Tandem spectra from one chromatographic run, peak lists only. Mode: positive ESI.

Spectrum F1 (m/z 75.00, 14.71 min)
DOMINANT [over 50%]	59.050
MINOR [up to 15%]	51.024, 53.001, 53.040, 54.039, 56.052, 58.066, 60.045, 60.065, 60.082, 61.028, 61.037, 65.041, 69.047, 70.067, 72.079

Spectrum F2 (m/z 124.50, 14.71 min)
DOMINANT [over 50%]	118.087
INTERMEDIATE [15 to 50%]	57.041, 58.066, 59.049, 59.073, 65.040, 67.057, 73.066, 122.094
MINOR [up to 15%]	61.033, 77.040, 78.041, 79.055, 91.055, 106.069, 108.081, 116.083, 121.084

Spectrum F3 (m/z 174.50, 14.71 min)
DOMINANT [over 50%]	149.023, 158.155
INTERMEDIATE [15 to 50%]	73.067, 81.071, 84.960, 88.021, 102.091, 105.071, 107.082, 123.046, 130.069, 131.087, 133.065, 135.046, 153.080, 161.095, 163.039, 163.117

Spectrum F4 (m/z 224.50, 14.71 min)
DOMINANT [over 50%]	149.020, 205.156
INTERMEDIATE [15 to 50%]	69.069, 77.038, 91.054, 109.099, 129.067, 141.002, 147.120, 155.073, 159.064, 161.096, 165.053, 211.170, 219.171, 220.183, 221.110, 222.112

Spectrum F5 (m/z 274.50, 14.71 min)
DOMINANT [over 50%]	149.022
INTERMEDIATE [15 to 50%]	254.242
MINOR [up to 15%]	57.069, 121.029, 121.064, 133.095, 150.025, 161.096, 205.083, 209.118, 226.178, 235.165, 239.152, 241.177, 255.255, 256.300, 265.205, 270.276

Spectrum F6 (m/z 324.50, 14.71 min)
DOMINANT [over 50%]	279.232, 314.339
INTERMEDIATE [15 to 50%]	112.895, 113.059, 131.085, 133.089, 221.108, 275.206, 281.242, 293.209, 300.329, 311.241, 312.327, 313.233, 315.343, 316.204, 317.120, 321.139

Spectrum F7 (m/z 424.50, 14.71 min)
DOMINANT [over 50%]	105.071, 121.066, 387.182, 409.164
INTERMEDIATE [15 to 50%]	147.067, 267.125, 388.186, 410.167, 414.301
MINOR [up to 15%]	69.034, 106.075, 122.069, 129.055, 281.104, 389.187, 403.248, 404.209, 415.303

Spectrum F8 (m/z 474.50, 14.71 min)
DOMINANT [over 50%]	341.014, 414.300, 415.304, 445.117, 472.301
INTERMEDIATE [15 to 50%]	147.067, 271.245, 281.050, 342.017, 369.120, 429.085, 446.119, 447.114, 451.157, 456.258, 464.286, 465.279, 466.286

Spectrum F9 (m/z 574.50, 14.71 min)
DOMINANT [over 50%]	180.103, 305.186, 357.280
INTERMEDIATE [15 to 50%]	358.283, 568.339
MINOR [up to 15%]	181.103, 303.174, 306.191, 345.279, 363.292, 533.318, 541.395, 558.428, 559.206, 561.250, 563.322, 569.331, 571.306

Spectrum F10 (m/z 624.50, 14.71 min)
DOMINANT [over 50%]	331.144, 343.144, 355.069, 610.182, 619.345
INTERMEDIATE [15 to 50%]	315.169, 601.298, 602.154, 606.296, 607.310, 611.191, 611.252, 612.182, 613.291, 615.319, 617.260, 619.487, 620.349

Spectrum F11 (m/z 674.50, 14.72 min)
DOMINANT [over 50%]	254.251, 272.260, 658.427
INTERMEDIATE [15 to 50%]	255.254, 355.080, 409.159, 429.087, 651.354, 653.352, 656.386, 657.232, 657.322, 659.305, 659.418, 660.314, 664.337, 668.226, 671.356

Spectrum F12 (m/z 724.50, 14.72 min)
DOMINANT [over 50%]	409.161, 425.137, 701.179, 701.367, 702.217, 702.341, 703.312, 703.375, 705.382, 710.180, 713.260, 713.349, 715.351, 716.335, 717.341, 718.328, 718.385, 721.365

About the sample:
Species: Homo sapiens
Mass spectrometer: TripleTOF 5600+
Study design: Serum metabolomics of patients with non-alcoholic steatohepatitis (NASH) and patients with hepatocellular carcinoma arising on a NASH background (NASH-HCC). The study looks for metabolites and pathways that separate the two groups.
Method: SWATH positive mode
Material: serum
Clinical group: NASH without carcinoma
Project: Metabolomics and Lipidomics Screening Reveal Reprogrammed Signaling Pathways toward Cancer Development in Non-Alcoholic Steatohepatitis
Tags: NASH, HCC, Cancer, Metabolomics
MassIVE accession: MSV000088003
